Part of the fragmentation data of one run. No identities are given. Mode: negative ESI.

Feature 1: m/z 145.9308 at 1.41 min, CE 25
strong (>30%): 68.0913 80.9953 100.9331 101.0607

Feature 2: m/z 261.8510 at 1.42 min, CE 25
strong (>30%): 202.0788
medium (5-30%): 99.9255 173.8712 191.8817 202.0505 202.1012

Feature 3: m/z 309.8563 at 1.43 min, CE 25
strong (>30%): 202.0788
medium (5-30%): 202.0500 202.1012

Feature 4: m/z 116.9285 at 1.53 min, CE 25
strong (>30%): 99.9255 116.9282
medium (5-30%): 73.0291

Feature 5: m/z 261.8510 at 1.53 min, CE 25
strong (>30%): 202.0788
medium (5-30%): 99.9255 173.8712 202.1011
weak (<5%): 191.8816 202.1075

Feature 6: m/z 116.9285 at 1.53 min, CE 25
strong (>30%): 99.9255 116.9282
medium (5-30%): 73.0291 100.9256

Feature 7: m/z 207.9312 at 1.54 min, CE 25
strong (>30%): 202.0788
medium (5-30%): 101.9407 145.9306 202.1012
weak (<5%): 117.9356 202.1075

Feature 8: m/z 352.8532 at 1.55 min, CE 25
strong (>30%): 202.0788
medium (5-30%): 102.9485 146.9384 174.8786 202.1010 218.8686
weak (<5%): 190.9285 202.1077

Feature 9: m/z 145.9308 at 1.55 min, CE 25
strong (>30%): 73.9381 83.0500 84.9841 92.9794 99.9255 101.0605

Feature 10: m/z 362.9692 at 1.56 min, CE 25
strong (>30%): 202.0788
medium (5-30%): 168.9893 202.0501 202.1012 318.9803
weak (<5%): 202.1074

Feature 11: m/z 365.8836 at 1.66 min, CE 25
strong (>30%): 202.0788
medium (5-30%): 145.9305 174.9561 202.0434 202.1012

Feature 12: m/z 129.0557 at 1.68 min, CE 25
strong (>30%): 67.2345 89.8857 99.5070 129.0554
medium (5-30%): 62.0151 70.4703 71.4149 87.4048

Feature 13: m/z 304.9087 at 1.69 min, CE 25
strong (>30%): 174.9560 202.0788
medium (5-30%): 130.9834 146.9610 158.9785 202.0437 202.1010 202.1077
weak (<5%): 146.9385

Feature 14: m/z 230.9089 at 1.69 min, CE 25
strong (>30%): 116.9282 202.0788
medium (5-30%): 156.9085 202.0438 202.1012
weak (<5%): 184.9036 202.1074

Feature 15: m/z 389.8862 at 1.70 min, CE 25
strong (>30%): 202.0788
medium (5-30%): 158.9785 159.9797 160.9759 202.0436 202.1010 274.9573 275.9064
weak (<5%): 202.1074

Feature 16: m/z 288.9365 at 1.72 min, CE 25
strong (>30%): 174.9560 202.0788
medium (5-30%): 128.9678 132.9809 146.9610 160.9760 200.9528 202.0435 202.1012 202.1074

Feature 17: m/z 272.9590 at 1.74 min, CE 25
strong (>30%): 130.9835 158.9785
medium (5-30%): 102.9884 202.0788
weak (<5%): 159.9796 272.9593

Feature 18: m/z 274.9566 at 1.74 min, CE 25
strong (>30%): 130.9835 132.9810 158.9785 160.9760 202.0788
medium (5-30%): 102.9885 131.9844 159.9796 202.1009 202.1076 274.9573

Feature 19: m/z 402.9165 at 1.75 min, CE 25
strong (>30%): 174.9560 202.0788 288.9367
medium (5-30%): 158.9785 202.1012 202.1074 272.9591 289.9382
weak (<5%): 130.9835

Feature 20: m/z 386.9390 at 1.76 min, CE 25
strong (>30%): 158.9785 202.0788 272.9592
medium (5-30%): 130.9834 159.9795 202.0960 202.1007 202.1075 273.9606

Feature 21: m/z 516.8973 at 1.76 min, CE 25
strong (>30%): 202.0788 288.9365
medium (5-30%): 158.9786 174.9561 202.0499 202.1011 272.9590 402.9166

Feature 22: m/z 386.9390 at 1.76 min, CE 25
strong (>30%): 158.9785 202.0788
medium (5-30%): 130.9834 159.9796 160.9760 202.0960 202.1010 202.1074 272.9593 273.9604 274.9572
weak (<5%): 275.9062

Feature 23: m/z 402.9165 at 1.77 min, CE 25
strong (>30%): 174.9560 202.0788 288.9367
medium (5-30%): 130.9834 158.9785 202.0959 202.1011 202.1074 289.9382 290.9344
weak (<5%): 146.9612

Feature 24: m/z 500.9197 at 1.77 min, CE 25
strong (>30%): 202.0788
medium (5-30%): 158.9785 202.1011 202.1074 272.9591 273.9602 386.9393

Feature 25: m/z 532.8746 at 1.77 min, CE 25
strong (>30%): 202.0788
medium (5-30%): 174.9560 202.0501 202.1009 288.9370 304.9143 418.8947
weak (<5%): 158.9785

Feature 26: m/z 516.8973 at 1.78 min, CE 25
strong (>30%): 202.0788
medium (5-30%): 158.9784 174.9560 202.0500 202.1011 288.9368 290.9351 404.9157
weak (<5%): 202.0444

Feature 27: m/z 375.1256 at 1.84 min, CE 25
strong (>30%): 202.0788
medium (5-30%): 202.0505 202.1013 285.0947
weak (<5%): 174.9561 202.1078 239.1020

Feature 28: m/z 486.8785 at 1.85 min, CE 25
strong (>30%): 202.0788
medium (5-30%): 174.9560 202.0501 202.1010 288.9367
weak (<5%): 202.0443

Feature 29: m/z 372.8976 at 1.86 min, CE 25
strong (>30%): 202.0788
medium (5-30%): 158.9784 174.9561 202.0501 202.1010
weak (<5%): 288.9369

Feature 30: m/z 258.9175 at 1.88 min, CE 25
strong (>30%): 202.0788
medium (5-30%): 146.9610 174.9560 202.1012 202.1074 231.0838

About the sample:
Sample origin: Homo sapiens
Mass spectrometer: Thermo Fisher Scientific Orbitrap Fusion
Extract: methanol
Material: infant stool
Clinical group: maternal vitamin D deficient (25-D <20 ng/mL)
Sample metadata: chromatography: Reversed phase; Phenomenex Luna C18 (100 mm x 1 mm, 3-micron, 100 angstrom Pore); vitamin d status: Low; sample source: Infant Stool MS Ionization
Dataset: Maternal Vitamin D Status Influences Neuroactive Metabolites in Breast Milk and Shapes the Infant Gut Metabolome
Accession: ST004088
